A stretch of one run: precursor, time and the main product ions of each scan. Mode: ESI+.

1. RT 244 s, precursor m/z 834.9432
136.072 <78.0>; 169.129 <28.7>; 181.092 <44.8>; 197.123 <26.1>; 229.149 <65.4>; 258.102 <16.1>; 275.096 <18.6>; 292.122 <100.0>; 293.125 <20.5>; 421.163 <58.2>; 422.166 <15.6>; 624.866 <26.4>; 625.366 <24.7>; 834.944 <67.3>

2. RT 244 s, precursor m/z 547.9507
70.066 <7.7>; 120.077 <100.0>; 121.080 <11.8>; 129.098 <24.0>; 136.072 <8.0>; 186.118 <11.5>; 199.102 <11.4>; 217.128 <19.8>; 227.097 <24.3>; 245.121 <7.8>; 267.142 <24.7>; 295.135 <23.0>; 326.165 <6.3>; 394.207 <7.2>

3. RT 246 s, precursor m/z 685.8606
120.078 <32.7>; 166.049 <95.4>; 171.145 <56.2>; 199.103 <21.7>; 199.139 <100.0>; 227.097 <42.6>; 245.122 <26.5>; 265.115 <50.0>; 277.148 <53.7>; 342.174 <32.5>; 455.255 <27.2>; 491.209 <57.8>; 583.312 <64.7>; 584.314 <25.8>

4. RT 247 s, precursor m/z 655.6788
120.077 <100.0>; 121.080 <9.1>; 129.098 <12.2>; 141.098 <15.6>; 169.092 <21.1>; 186.119 <7.2>; 199.103 <17.9>; 217.129 <37.2>; 219.144 <98.5>; 220.147 <15.0>; 227.097 <36.8>; 245.122 <17.8>; 247.138 <43.8>; 326.165 <19.7>

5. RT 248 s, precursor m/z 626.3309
120.078 <19.7>; 217.128 <8.1>; 219.144 <21.1>; 220.147 <4.1>; 227.097 <6.0>; 241.112 <3.8>; 245.122 <4.3>; 247.138 <13.4>; 340.180 <3.9>; 467.746 <3.8>; 540.997 <11.5>; 622.015 <4.4>; 623.020 <100.0>; 624.024 <20.7>

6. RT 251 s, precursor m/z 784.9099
166.049 <34.6>; 199.103 <21.8>; 227.097 <41.7>; 265.116 <47.8>; 298.170 <41.8>; 326.165 <31.9>; 397.237 <48.9>; 455.255 <19.8>; 491.208 <100.0>; 492.211 <23.7>; 496.304 <43.9>; 497.310 <14.2>; 583.314 <45.5>; 584.315 <22.3>

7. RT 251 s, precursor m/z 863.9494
147.072 <13.7>; 201.118 <12.3>; 227.097 <6.0>; 244.123 <100.0>; 245.126 <15.1>; 281.119 <4.7>; 299.129 <4.1>; 300.186 <13.3>; 337.217 <5.9>; 365.212 <11.7>; 463.247 <5.3>; 609.333 <7.4>; 655.334 <5.0>; 776.415 <4.9>

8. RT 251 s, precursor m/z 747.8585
120.077 <15.6>; 169.130 <44.8>; 180.095 <14.8>; 197.124 <100.0>; 198.128 <13.8>; 217.130 <17.3>; 226.151 <18.3>; 233.090 <13.9>; 245.121 <17.6>; 277.147 <61.6>; 296.190 <66.1>; 297.193 <16.3>; 395.253 <32.7>; 745.377 <13.4>

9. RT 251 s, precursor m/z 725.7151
86.095 <25.4>; 130.061 <31.8>; 159.088 <100.0>; 204.108 <24.1>; 231.166 <23.1>; 242.143 <28.1>; 298.110 <24.8>; 315.138 <60.4>; 492.204 <25.3>; 575.268 <21.6>; 605.281 <33.8>; 623.291 <17.1>; 641.302 <16.9>; 718.365 <21.9>

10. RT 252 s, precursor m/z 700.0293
120.077 <100.0>; 121.080 <10.9>; 169.092 <12.5>; 217.128 <31.2>; 227.097 <30.0>; 245.122 <16.3>; 267.143 <81.1>; 268.147 <18.3>; 295.137 <59.7>; 296.141 <13.3>; 326.164 <15.7>; 394.205 <15.2>; 694.862 <16.8>; 695.364 <13.9>

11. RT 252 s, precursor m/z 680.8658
70.064 <6.6>; 86.094 <6.0>; 110.068 <9.0>; 183.143 <5.2>; 189.083 <6.5>; 211.139 <7.2>; 217.077 <16.6>; 229.149 <100.0>; 230.153 <14.3>; 251.144 <6.9>; 494.229 <5.7>; 559.220 <4.6>; 593.299 <4.4>; 672.309 <5.7>

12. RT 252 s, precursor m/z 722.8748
86.095 <12.8>; 101.067 <21.3>; 120.076 <19.6>; 129.099 <12.2>; 130.061 <15.9>; 159.087 <100.0>; 160.092 <15.1>; 231.163 <28.8>; 298.114 <19.8>; 315.138 <43.7>; 492.201 <27.5>; 575.272 <16.0>; 605.283 <26.9>; 688.354 <12.7>

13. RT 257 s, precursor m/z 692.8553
120.077 <80.4>; 204.129 <10.9>; 217.128 <17.8>; 227.097 <30.2>; 245.122 <16.1>; 267.143 <100.0>; 268.147 <20.3>; 295.137 <94.8>; 296.140 <19.7>; 326.164 <29.7>; 351.195 <19.1>; 394.204 <27.2>; 676.354 <38.0>; 677.357 <14.9>

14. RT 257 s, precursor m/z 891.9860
136.072 <57.7>; 169.129 <21.6>; 181.092 <39.3>; 183.144 <16.4>; 197.124 <19.2>; 211.138 <17.6>; 292.122 <100.0>; 293.125 <15.4>; 342.231 <41.3>; 421.163 <68.9>; 681.406 <29.2>; 681.907 <23.9>; 730.363 <17.0>; 891.986 <88.3>

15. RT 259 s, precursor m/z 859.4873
169.129 <72.0>; 197.123 <52.5>; 230.107 <63.6>; 231.164 <39.7>; 240.091 <36.9>; 258.102 <87.4>; 437.194 <35.2>; 441.298 <37.4>; 615.861 <36.5>; 730.940 <49.1>; 731.440 <48.0>; 850.481 <37.2>; 850.983 <42.5>; 859.486 <100.0>

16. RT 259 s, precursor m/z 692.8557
120.077 <98.3>; 217.129 <17.8>; 227.097 <28.6>; 245.122 <24.7>; 267.142 <100.0>; 295.137 <97.4>; 296.139 <18.6>; 326.164 <34.6>; 351.193 <19.8>; 394.204 <33.1>; 666.328 <19.8>; 666.664 <24.2>; 676.347 <49.1>; 677.352 <23.8>

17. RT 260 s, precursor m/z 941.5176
136.071 <34.7>; 181.092 <21.7>; 231.164 <12.5>; 292.122 <60.4>; 421.162 <48.8>; 441.297 <20.7>; 730.362 <17.8>; 730.938 <18.4>; 731.439 <15.0>; 825.937 <16.9>; 826.438 <16.3>; 882.478 <13.4>; 882.980 <14.3>; 941.518 <100.0>

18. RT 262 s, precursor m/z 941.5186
136.071 <41.1>; 181.092 <25.4>; 231.164 <13.5>; 292.122 <71.3>; 421.163 <54.9>; 441.298 <23.4>; 730.363 <20.1>; 730.938 <20.8>; 731.440 <16.5>; 825.938 <18.0>; 826.439 <17.4>; 882.478 <14.7>; 882.980 <14.2>; 941.518 <100.0>

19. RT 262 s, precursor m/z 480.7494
70.064 <7.0>; 86.093 <7.3>; 91.052 <7.8>; 119.046 <7.9>; 129.061 <6.2>; 136.071 <100.0>; 137.074 <10.7>; 147.038 <9.6>; 169.129 <12.1>; 181.092 <27.9>; 292.121 <19.3>; 421.163 <10.6>; 457.723 <11.4>; 458.223 <6.7>

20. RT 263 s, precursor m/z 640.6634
86.093 <9.0>; 119.047 <4.6>; 136.071 <100.0>; 137.075 <9.9>; 147.039 <6.1>; 169.128 <8.2>; 181.092 <29.5>; 182.096 <4.3>; 197.123 <5.1>; 202.083 <4.9>; 258.101 <3.5>; 275.098 <6.3>; 292.121 <16.7>; 595.311 <5.8>

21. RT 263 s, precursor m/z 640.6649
70.064 <4.9>; 86.094 <11.4>; 119.044 <4.5>; 136.072 <100.0>; 137.073 <7.1>; 147.037 <6.4>; 169.128 <12.0>; 181.092 <32.1>; 182.094 <4.7>; 202.081 <4.8>; 258.070 <4.7>; 275.097 <7.0>; 292.124 <17.8>; 595.310 <6.7>

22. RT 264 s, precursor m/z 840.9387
199.101 <29.4>; 227.098 <89.5>; 230.107 <27.5>; 296.190 <55.5>; 326.163 <62.8>; 409.201 <33.5>; 455.257 <27.7>; 475.213 <100.0>; 476.214 <28.5>; 525.293 <40.5>; 583.313 <90.5>; 584.319 <31.9>; 606.347 <37.7>; 624.360 <80.4>

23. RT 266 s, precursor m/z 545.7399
120.078 <32.8>; 335.150 <16.8>; 358.153 <32.0>; 358.654 <11.5>; 399.671 <100.0>; 400.172 <54.2>; 400.673 <10.0>; 413.668 <32.5>; 414.169 <20.4>; 422.672 <23.7>; 423.175 <12.5>; 472.206 <23.9>; 472.709 <15.6>; 545.739 <29.1>

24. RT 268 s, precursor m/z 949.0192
136.072 <30.5>; 169.129 <32.9>; 197.123 <35.6>; 211.139 <25.7>; 231.164 <29.7>; 279.128 <97.0>; 307.122 <100.0>; 436.163 <66.4>; 441.299 <42.4>; 730.940 <37.1>; 731.438 <25.5>; 745.364 <28.9>; 833.438 <22.8>; 949.020 <99.0>

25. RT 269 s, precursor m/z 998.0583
120.077 <17.2>; 187.140 <26.2>; 215.133 <12.6>; 245.109 <10.2>; 258.104 <7.4>; 292.122 <7.8>; 296.152 <8.1>; 395.222 <9.8>; 587.319 <7.6>; 635.843 <100.0>; 636.345 <63.7>; 636.844 <22.4>; 649.338 <8.1>; 762.426 <7.7>

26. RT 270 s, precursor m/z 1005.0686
136.071 <36.3>; 199.175 <23.6>; 227.170 <46.7>; 258.101 <20.7>; 292.122 <52.9>; 342.231 <43.6>; 390.231 <20.2>; 421.163 <46.1>; 518.287 <29.0>; 635.842 <20.3>; 636.342 <23.5>; 647.329 <64.0>; 648.330 <22.6>; 1005.068 <100.0>

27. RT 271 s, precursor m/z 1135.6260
307.196 <24.2>; 317.178 <18.7>; 335.188 <24.2>; 441.298 <26.9>; 455.254 <13.0>; 498.252 <16.6>; 601.323 <100.0>; 602.326 <34.8>; 640.351 <16.1>; 725.337 <16.6>; 755.346 <31.1>; 1108.105 <27.8>; 1108.609 <29.3>; 1109.110 <27.7>

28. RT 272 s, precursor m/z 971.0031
136.071 <24.4>; 166.049 <47.8>; 197.123 <27.1>; 227.097 <32.4>; 235.138 <29.8>; 265.115 <36.9>; 296.190 <39.5>; 455.256 <25.1>; 491.207 <100.0>; 492.210 <24.7>; 537.292 <23.7>; 583.313 <82.5>; 584.316 <24.4>; 638.339 <40.3>

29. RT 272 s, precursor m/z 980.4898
136.071 <89.4>; 217.128 <100.0>; 226.112 <44.9>; 235.138 <95.1>; 245.122 <59.3>; 263.132 <59.3>; 296.190 <43.8>; 340.152 <73.1>; 360.185 <41.7>; 453.238 <35.6>; 491.209 <47.8>; 715.019 <53.5>; 715.354 <76.3>; 715.687 <34.7>

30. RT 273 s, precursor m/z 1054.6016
136.071 <14.9>; 199.175 <12.8>; 227.169 <23.5>; 292.123 <24.1>; 390.230 <12.1>; 421.163 <23.1>; 441.298 <21.7>; 518.288 <17.7>; 534.246 <13.0>; 647.328 <46.1>; 648.331 <17.9>; 939.520 <11.8>; 956.527 <11.7>; 1054.601 <100.0>

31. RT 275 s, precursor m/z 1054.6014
136.071 <24.0>; 199.175 <23.2>; 227.170 <41.7>; 258.103 <18.2>; 292.122 <44.2>; 390.231 <17.5>; 421.164 <35.6>; 441.298 <31.2>; 518.287 <25.5>; 534.245 <19.6>; 647.328 <67.3>; 648.330 <23.3>; 939.519 <14.6>; 1054.600 <100.0>

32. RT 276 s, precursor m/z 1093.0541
120.077 <14.3>; 187.139 <39.6>; 212.134 <15.9>; 215.134 <17.1>; 323.164 <35.6>; 392.184 <39.2>; 395.221 <14.5>; 410.194 <30.5>; 491.251 <29.1>; 509.260 <11.8>; 526.260 <11.8>; 543.303 <16.1>; 640.355 <100.0>; 641.357 <33.8>

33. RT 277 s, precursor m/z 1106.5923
340.154 <100.0>; 453.237 <46.4>; 537.294 <44.8>; 638.337 <48.6>; 828.447 <89.3>; 828.947 <80.0>; 829.451 <42.1>; 867.947 <50.6>; 868.447 <42.6>; 896.495 <48.3>; 896.828 <79.4>; 897.162 <69.3>; 897.499 <52.1>; 1032.593 <73.4>

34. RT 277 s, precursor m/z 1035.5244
120.077 <21.8>; 226.114 <13.7>; 296.153 <15.1>; 323.163 <48.7>; 392.185 <64.4>; 393.186 <14.6>; 395.220 <21.3>; 410.198 <32.3>; 491.253 <30.2>; 509.262 <14.8>; 526.261 <20.8>; 640.355 <100.0>; 641.357 <33.8>; 673.327 <14.1>

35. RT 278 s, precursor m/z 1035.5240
120.077 <32.2>; 226.113 <19.5>; 295.134 <14.5>; 323.165 <42.8>; 392.185 <62.3>; 393.191 <15.7>; 395.222 <21.5>; 410.196 <38.5>; 491.251 <30.8>; 526.259 <22.1>; 640.354 <100.0>; 641.359 <40.8>; 673.324 <17.8>; 922.446 <15.5>

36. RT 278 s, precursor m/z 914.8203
226.113 <33.3>; 227.096 <53.0>; 296.191 <27.3>; 326.163 <59.0>; 340.153 <45.8>; 342.173 <29.8>; 453.237 <45.0>; 455.256 <38.3>; 475.213 <100.0>; 583.313 <96.8>; 584.318 <32.2>; 638.336 <33.5>; 653.349 <65.0>; 654.351 <33.7>

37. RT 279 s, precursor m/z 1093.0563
120.077 <17.8>; 187.140 <43.0>; 215.134 <20.6>; 231.165 <11.4>; 323.164 <41.7>; 392.185 <38.8>; 395.219 <15.2>; 410.195 <30.7>; 473.266 <14.0>; 491.252 <27.2>; 509.266 <15.1>; 640.355 <100.0>; 641.357 <34.7>; 787.417 <13.2>

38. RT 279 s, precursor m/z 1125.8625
169.128 <36.7>; 197.123 <37.7>; 227.096 <56.5>; 326.163 <47.5>; 455.255 <30.8>; 475.213 <100.0>; 476.215 <27.3>; 583.313 <91.5>; 584.315 <29.2>; 635.842 <46.4>; 636.343 <30.8>; 638.339 <40.3>; 1057.518 <39.1>; 1058.522 <29.5>

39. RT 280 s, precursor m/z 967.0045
199.102 <28.6>; 217.128 <29.0>; 227.097 <75.3>; 235.138 <31.6>; 245.122 <28.1>; 249.122 <29.7>; 296.191 <31.2>; 326.164 <47.0>; 342.172 <31.2>; 455.256 <38.8>; 475.213 <88.6>; 583.313 <100.0>; 584.317 <39.2>; 638.336 <36.8>

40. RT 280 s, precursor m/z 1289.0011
227.096 <32.7>; 326.164 <31.8>; 455.256 <13.4>; 475.213 <100.0>; 476.215 <21.9>; 583.312 <60.0>; 584.315 <18.2>; 603.269 <8.2>; 638.338 <9.9>; 887.948 <11.9>; 888.452 <11.5>; 1032.588 <13.3>; 1057.520 <28.3>; 1058.521 <18.7>

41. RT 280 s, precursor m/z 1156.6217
300.184 <76.8>; 340.154 <99.5>; 453.236 <56.5>; 583.313 <46.8>; 638.339 <43.2>; 828.450 <100.0>; 828.950 <72.7>; 896.498 <65.7>; 896.830 <98.6>; 897.163 <74.5>; 897.497 <52.5>; 968.006 <52.4>; 968.507 <57.5>; 1032.592 <56.2>

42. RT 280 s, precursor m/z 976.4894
136.071 <91.2>; 217.128 <87.7>; 226.112 <28.7>; 235.138 <100.0>; 245.122 <73.8>; 263.133 <66.2>; 340.155 <62.1>; 360.183 <36.0>; 453.240 <33.9>; 475.213 <40.4>; 700.345 <36.0>; 709.686 <36.9>; 710.023 <36.8>; 710.355 <33.1>

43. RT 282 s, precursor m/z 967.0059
120.076 <48.5>; 136.072 <92.5>; 169.128 <72.7>; 187.139 <55.1>; 197.123 <60.0>; 227.096 <86.3>; 231.164 <86.6>; 299.199 <60.7>; 326.163 <53.9>; 475.214 <73.6>; 583.311 <100.0>; 638.339 <47.3>; 872.445 <50.3>; 928.978 <48.7>

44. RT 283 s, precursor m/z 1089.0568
120.077 <15.1>; 187.139 <29.0>; 215.133 <13.1>; 295.135 <12.6>; 323.164 <36.6>; 392.184 <46.9>; 395.218 <12.9>; 410.195 <34.6>; 491.251 <32.3>; 526.263 <15.1>; 543.304 <14.2>; 640.355 <100.0>; 641.357 <39.8>; 673.325 <12.8>

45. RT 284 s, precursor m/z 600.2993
120.077 <100.0>; 166.082 <33.5>; 199.101 <19.1>; 217.127 <29.0>; 227.097 <73.4>; 245.123 <34.8>; 265.149 <16.4>; 267.143 <51.5>; 268.146 <16.5>; 295.137 <58.4>; 296.138 <16.3>; 326.164 <28.6>; 394.204 <26.3>; 471.214 <20.8>

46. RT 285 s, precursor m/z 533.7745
120.077 <100.0>; 121.081 <9.1>; 169.094 <12.3>; 180.096 <56.9>; 199.103 <16.0>; 217.128 <37.1>; 219.143 <29.9>; 227.097 <37.6>; 245.122 <26.4>; 247.137 <13.8>; 318.175 <9.3>; 326.163 <15.8>; 374.164 <9.2>; 471.215 <9.9>

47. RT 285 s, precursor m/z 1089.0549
120.077 <11.2>; 187.140 <28.7>; 215.134 <11.1>; 323.164 <34.6>; 392.185 <48.3>; 393.187 <11.4>; 395.220 <15.3>; 410.196 <28.5>; 491.253 <32.5>; 526.261 <15.1>; 543.303 <12.9>; 640.355 <100.0>; 641.357 <35.1>; 673.323 <11.1>

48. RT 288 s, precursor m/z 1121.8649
120.078 <34.1>; 169.129 <57.9>; 197.124 <46.2>; 231.165 <31.8>; 244.124 <80.8>; 310.206 <38.3>; 326.165 <54.4>; 392.185 <39.2>; 441.299 <31.6>; 601.324 <100.0>; 602.323 <35.6>; 640.357 <57.2>; 730.939 <38.1>; 731.445 <29.9>

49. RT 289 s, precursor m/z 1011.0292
166.049 <36.6>; 201.118 <31.5>; 226.112 <22.7>; 227.096 <31.2>; 265.115 <45.4>; 300.185 <45.3>; 326.164 <23.9>; 340.154 <39.7>; 491.206 <100.0>; 491.248 <24.3>; 583.314 <64.9>; 638.339 <23.7>; 640.353 <26.5>; 968.500 <21.6>

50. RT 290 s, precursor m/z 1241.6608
441.298 <97.3>; 649.310 <80.1>; 730.941 <80.2>; 734.360 <68.5>; 807.893 <77.0>; 864.436 <85.4>; 864.938 <78.2>; 920.977 <67.4>; 921.479 <72.8>; 1131.053 <81.5>; 1131.556 <100.0>; 1132.055 <68.0>; 1151.672 <87.0>; 1241.661 <76.6>

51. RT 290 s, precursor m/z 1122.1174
169.129 <46.1>; 197.124 <58.4>; 211.138 <28.0>; 227.097 <55.6>; 244.124 <100.0>; 245.122 <27.6>; 323.165 <27.7>; 326.164 <90.3>; 340.153 <33.5>; 392.183 <36.2>; 455.256 <28.1>; 475.212 <95.0>; 583.311 <72.9>; 640.357 <49.5>

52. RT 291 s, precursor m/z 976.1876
136.072 <61.7>; 169.129 <56.8>; 182.040 <66.7>; 183.145 <62.9>; 231.165 <100.0>; 263.064 <98.4>; 292.123 <59.0>; 339.195 <67.2>; 441.299 <73.8>; 473.196 <63.6>; 672.290 <64.4>; 730.940 <65.1>; 819.358 <53.6>; 932.437 <62.4>

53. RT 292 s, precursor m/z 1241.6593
441.298 <100.0>; 649.312 <81.4>; 730.940 <83.8>; 731.439 <64.6>; 734.363 <91.1>; 807.895 <61.2>; 808.394 <59.2>; 864.436 <89.8>; 864.936 <80.4>; 920.978 <84.9>; 1131.057 <69.2>; 1131.559 <72.9>; 1151.677 <84.5>; 1152.678 <61.4>

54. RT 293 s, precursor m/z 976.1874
136.072 <57.3>; 169.129 <48.1>; 182.040 <59.8>; 183.145 <63.9>; 197.123 <49.6>; 231.165 <83.6>; 263.063 <100.0>; 292.124 <46.8>; 339.196 <57.8>; 441.299 <60.1>; 473.198 <52.1>; 672.291 <50.1>; 819.355 <48.8>; 932.440 <48.2>

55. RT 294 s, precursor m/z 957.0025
187.140 <32.1>; 226.113 <45.4>; 227.098 <93.8>; 249.121 <34.6>; 326.163 <47.2>; 340.156 <70.9>; 342.173 <32.3>; 453.236 <40.3>; 475.213 <94.3>; 583.314 <100.0>; 584.319 <31.3>; 638.341 <36.4>; 809.403 <32.8>; 933.522 <32.5>

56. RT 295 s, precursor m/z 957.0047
120.078 <32.7>; 187.138 <29.8>; 226.114 <49.7>; 227.098 <61.1>; 249.119 <37.0>; 326.165 <53.1>; 340.154 <65.5>; 342.174 <28.4>; 365.213 <28.7>; 455.254 <44.0>; 475.214 <73.4>; 583.314 <100.0>; 584.315 <33.3>; 638.341 <42.0>

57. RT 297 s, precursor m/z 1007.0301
201.118 <32.9>; 227.098 <58.8>; 300.185 <45.1>; 326.164 <54.4>; 340.154 <42.2>; 342.173 <21.6>; 453.239 <27.0>; 455.257 <30.4>; 463.246 <23.5>; 475.213 <100.0>; 583.313 <79.3>; 584.317 <24.7>; 638.340 <33.4>; 933.528 <21.3>

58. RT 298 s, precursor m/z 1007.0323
201.120 <33.9>; 227.097 <82.4>; 296.192 <34.7>; 300.186 <73.5>; 326.165 <66.0>; 340.155 <52.9>; 453.236 <41.1>; 455.256 <32.3>; 463.243 <37.0>; 475.212 <76.0>; 583.313 <100.0>; 584.318 <38.0>; 638.343 <45.5>; 908.467 <32.5>

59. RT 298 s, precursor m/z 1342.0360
227.097 <35.4>; 300.186 <12.4>; 326.164 <28.7>; 455.257 <15.9>; 475.213 <100.0>; 476.215 <29.5>; 583.313 <67.9>; 584.318 <25.5>; 638.341 <27.8>; 968.511 <12.4>; 1032.592 <22.0>; 1033.594 <14.1>; 1057.522 <44.4>; 1058.521 <24.3>

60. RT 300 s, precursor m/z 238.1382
108.080 <3.5>; 109.062 <11.3>; 121.085 <3.2>; 135.100 <4.7>; 136.109 <37.5>; 137.105 <3.9>; 148.070 <17.8>; 149.077 <4.0>; 150.121 <5.0>; 178.118 <100.0>; 179.122 <13.2>; 238.139 <17.8>

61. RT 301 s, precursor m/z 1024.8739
136.072 <62.0>; 169.129 <70.1>; 197.123 <59.0>; 211.139 <44.9>; 231.164 <92.3>; 258.104 <54.2>; 292.124 <70.0>; 339.195 <58.5>; 355.088 <70.8>; 421.164 <80.3>; 441.300 <100.0>; 730.940 <83.5>; 731.442 <87.5>; 764.316 <65.8>

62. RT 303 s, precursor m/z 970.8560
136.072 <43.6>; 169.129 <42.0>; 183.145 <47.5>; 211.139 <51.1>; 219.075 <46.6>; 231.165 <100.0>; 339.196 <88.3>; 344.121 <45.8>; 410.233 <46.2>; 441.299 <56.2>; 656.296 <59.2>; 670.381 <40.6>; 803.363 <41.1>; 916.444 <43.2>

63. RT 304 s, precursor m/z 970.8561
136.072 <47.2>; 169.129 <42.9>; 183.145 <53.0>; 197.124 <39.0>; 211.139 <51.5>; 219.075 <48.7>; 231.165 <100.0>; 339.196 <88.0>; 344.120 <47.4>; 410.233 <47.7>; 441.299 <51.7>; 656.296 <56.6>; 670.382 <46.7>; 916.445 <42.3>

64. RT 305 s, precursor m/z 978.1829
171.071 <34.0>; 183.143 <87.3>; 211.139 <67.7>; 219.075 <100.0>; 231.165 <91.1>; 247.069 <44.7>; 339.196 <87.2>; 344.121 <49.2>; 410.235 <48.9>; 441.299 <39.0>; 895.836 <25.9>; 896.162 <44.8>; 896.494 <39.9>; 896.825 <24.9>

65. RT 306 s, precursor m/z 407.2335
159.115 <11.5>; 405.218 <18.1>; 407.232 <100.0>

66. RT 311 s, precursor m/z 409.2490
107.047 <7.4>; 407.231 <15.1>; 409.249 <100.0>

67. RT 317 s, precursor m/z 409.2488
218.114 <5.3>; 254.061 <5.0>; 316.183 <11.6>; 317.189 <5.3>; 407.228 <18.3>; 409.249 <100.0>

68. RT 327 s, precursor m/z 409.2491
135.114 <2.8>; 147.116 <3.4>; 269.131 <2.8>; 295.151 <2.3>; 335.213 <3.3>; 353.201 <2.8>; 367.174 <4.0>; 409.249 <100.0>

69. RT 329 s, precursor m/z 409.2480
95.084 <7.8>; 109.097 <6.6>; 214.122 <7.3>; 259.082 <7.8>; 353.186 <10.5>; 407.234 <13.7>; 409.248 <100.0>

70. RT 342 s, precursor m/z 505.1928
130.046 <92.1>; 163.073 <37.4>; 164.078 <26.5>; 177.087 <19.0>; 192.097 <21.3>; 197.058 <41.0>; 205.106 <20.1>; 206.114 <100.0>; 223.074 <31.2>; 249.052 <21.0>; 252.046 <47.3>; 356.181 <16.7>; 402.169 <25.0>; 505.194 <42.7>

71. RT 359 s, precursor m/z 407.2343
95.085 <3.9>; 107.083 <4.2>; 133.100 <5.0>; 149.128 <6.8>; 187.146 <4.3>; 215.173 <6.0>; 333.198 <4.5>; 357.276 <30.5>; 405.215 <9.2>; 407.235 <100.0>

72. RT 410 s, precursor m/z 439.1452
208.073 <5.8>; 232.074 <7.7>; 244.075 <4.8>; 383.082 <4.6>; 391.144 <4.4>; 396.088 <6.3>; 439.145 <100.0>

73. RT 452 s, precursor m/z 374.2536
93.068 <7.9>; 95.084 <15.3>; 109.099 <14.4>; 112.027 <20.2>; 130.999 <54.8>; 149.009 <32.8>; 197.115 <12.2>; 206.121 <9.0>; 223.047 <9.0>; 263.233 <23.8>; 319.191 <55.3>; 320.194 <10.3>; 337.200 <100.0>; 338.205 <18.6>

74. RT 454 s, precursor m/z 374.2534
81.069 <10.6>; 95.084 <16.3>; 109.099 <14.8>; 112.025 <22.5>; 130.999 <62.1>; 149.009 <29.8>; 197.116 <10.1>; 223.043 <12.1>; 263.232 <17.0>; 319.189 <50.5>; 320.194 <9.8>; 337.201 <100.0>; 338.204 <18.3>; 355.210 <8.7>

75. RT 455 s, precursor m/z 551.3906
112.026 <35.1>; 130.999 <44.1>; 149.009 <33.3>; 197.115 <52.3>; 206.121 <31.4>; 243.140 <58.3>; 263.233 <21.9>; 319.188 <40.5>; 320.193 <13.6>; 337.201 <72.5>; 338.207 <20.4>; 374.254 <100.0>; 374.755 <44.8>; 375.259 <14.3>

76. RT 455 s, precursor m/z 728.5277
197.118 <3.6>; 206.118 <3.7>; 243.138 <10.8>; 337.203 <9.3>; 374.251 <32.2>; 374.755 <15.3>; 377.261 <100.0>; 378.267 <16.6>; 393.226 <4.5>

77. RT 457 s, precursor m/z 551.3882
130.998 <20.1>; 149.009 <11.5>; 197.116 <44.1>; 206.121 <21.3>; 243.139 <15.4>; 263.232 <7.1>; 319.190 <24.5>; 337.200 <59.1>; 337.268 <8.1>; 338.202 <10.5>; 374.253 <100.0>; 374.755 <49.8>; 375.256 <16.2>; 393.229 <7.4>

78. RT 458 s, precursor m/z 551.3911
130.999 <22.3>; 149.009 <14.7>; 197.116 <35.3>; 206.121 <20.4>; 243.139 <16.5>; 263.233 <8.3>; 319.190 <30.4>; 320.193 <7.1>; 337.201 <63.5>; 337.271 <6.9>; 338.204 <14.2>; 374.253 <100.0>; 374.755 <51.4>; 375.257 <12.9>

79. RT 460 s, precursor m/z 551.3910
130.999 <31.3>; 149.008 <16.4>; 197.116 <38.2>; 206.121 <23.4>; 243.140 <21.4>; 263.234 <10.0>; 319.189 <34.4>; 320.194 <9.7>; 337.201 <79.2>; 337.269 <6.9>; 338.205 <13.6>; 374.254 <100.0>; 374.755 <50.7>; 375.257 <13.5>

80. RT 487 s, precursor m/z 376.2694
97.098 <5.6>; 112.026 <9.5>; 121.095 <5.2>; 130.999 <22.0>; 135.112 <5.2>; 149.009 <16.7>; 223.046 <11.2>; 244.148 <10.1>; 321.207 <47.2>; 322.210 <10.4>; 339.220 <100.0>; 340.221 <18.4>; 341.219 <4.8>; 357.228 <12.7>

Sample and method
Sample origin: Mus musculus
Mass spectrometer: impact
Study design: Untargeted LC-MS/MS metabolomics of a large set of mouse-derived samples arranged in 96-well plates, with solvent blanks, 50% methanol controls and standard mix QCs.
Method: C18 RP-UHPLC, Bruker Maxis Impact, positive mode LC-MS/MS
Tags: GNPS, Metabolomics, mus musculus
Repository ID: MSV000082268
